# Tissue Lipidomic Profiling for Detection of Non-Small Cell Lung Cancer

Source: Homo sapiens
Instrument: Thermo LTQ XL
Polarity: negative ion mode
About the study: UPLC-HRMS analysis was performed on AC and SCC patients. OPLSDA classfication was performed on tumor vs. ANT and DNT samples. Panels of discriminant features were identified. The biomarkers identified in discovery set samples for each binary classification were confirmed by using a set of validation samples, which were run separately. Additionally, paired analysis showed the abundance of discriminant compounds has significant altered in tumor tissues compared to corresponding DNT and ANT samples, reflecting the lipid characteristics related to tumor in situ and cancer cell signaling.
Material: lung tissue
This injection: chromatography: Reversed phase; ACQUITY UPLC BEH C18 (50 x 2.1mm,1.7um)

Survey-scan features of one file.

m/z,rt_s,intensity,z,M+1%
330.999,31,5.1e5,-,-
267.987,31,5.0e5,-,-
322.893,31,4.6e5,-,-
200.061,31,4.6e5,-,-
333.094,31,4.4e5,-,-
199.936,31,4.2e5,-,-
219.978,31,4.2e5,-,-
259.932,31,4.1e5,-,-
104.034,31,4.1e5,-,-
293.042,31,4.0e5,-,-
351.035,31,4.0e5,-,-
319.977,31,3.9e5,-,-
274.034,31,3.6e5,-,-
280.042,31,3.5e5,-,-
180.066,31,3.5e5,-,-
298.932,31,3.5e5,-,-
218.103,31,3.5e5,-,-
300.049,31,3.4e5,-,-
384.996,31,3.3e5,-,-
233.066,31,3.2e5,-,-
338.867,31,3.1e5,-,-
244.026,31,3.1e5,-,-
219.014,31,3.1e5,-,-
332.922,31,3.0e5,-,-
209.066,31,3.0e5,-,-
242.971,31,2.9e5,-,-
256.903,31,2.7e5,-,-
218.994,31,2.5e5,-,-
125.005,31,2.4e5,-,-
429.126,31,2.4e5,-,-
102.055,31,2.2e5,-,-
292.059,31,2.1e5,-,-
113.023,31,1.9e5,-,-
307.115,31,1.8e5,-,-
144.044,31,1.7e5,-,-
231.135,31,1.6e5,-,-
214.033,33,5.8e5,-,-
335.061,33,5.6e5,-,-
112.982,33,5.4e5,-,-
184.001,33,5.0e5,-,-
425.143,33,4.8e5,-,-
270.880,33,4.7e5,-,-
215.073,33,4.6e5,-,-
280.908,33,4.3e5,-,-
190.054,33,4.2e5,-,-
198.049,33,4.1e5,-,-
341.006,33,3.6e5,-,-
239.016,33,3.5e5,-,-
471.076,33,3.5e5,-,-
127.050,33,3.5e5,-,-
180.015,33,3.4e5,-,-
130.061,33,3.3e5,-,-
132.011,33,3.3e5,-,-
227.140,33,3.0e5,-,-
183.004,33,3.0e5,-,-
134.046,33,2.9e5,-,-
119.034,33,2.8e5,-,-
188.020,33,2.8e5,-,-
146.985,33,2.5e5,-,-
130.956,33,2.3e5,-,-
387.039,33,2.0e5,-,-
320.062,33,1.9e5,-,-
110.984,33,1.9e5,-,-
188.060,33,1.6e5,-,-
121.028,35,5.5e5,-,-
280.061,35,5.1e5,-,-
335.111,35,4.9e5,-,-
242.176,35,4.3e5,-,-
272.091,35,4.3e5,-,-
483.184,35,4.3e5,-,-
267.963,35,4.0e5,-,-
152.034,35,3.9e5,-,-
218.035,35,3.7e5,-,-
221.066,35,3.5e5,-,-
130.050,35,3.3e5,-,-
117.054,35,2.3e5,-,-
221.999,35,2.0e5,-,-
229.155,35,1.9e5,-,-
322.045,35,1.5e5,-,-
120.927,35,1.2e5,-,-
465.027,37,5.2e5,-,-
420.251,37,4.9e5,-,-
692.124,37,4.5e5,-,-
331.235,37,4.5e5,-,-
393.228,37,4.0e5,-,-
485.276,37,4.0e5,-,-
511.215,37,3.9e5,-,-
431.171,37,3.6e5,-,-
374.245,37,3.4e5,-,-
543.043,37,2.8e5,-,-
446.972,37,2.7e5,-,-
237.973,37,2.5e5,-,-
329.191,37,2.3e5,-,-
243.967,37,2.1e5,-,-
223.973,37,1.7e5,-,-
498.931,37,1.6e5,-,-
164.956,37,1.1e5,-,-
431.221,38,5.0e5,-,-
475.055,38,3.1e5,-,-
207.999,38,2.8e5,-,-
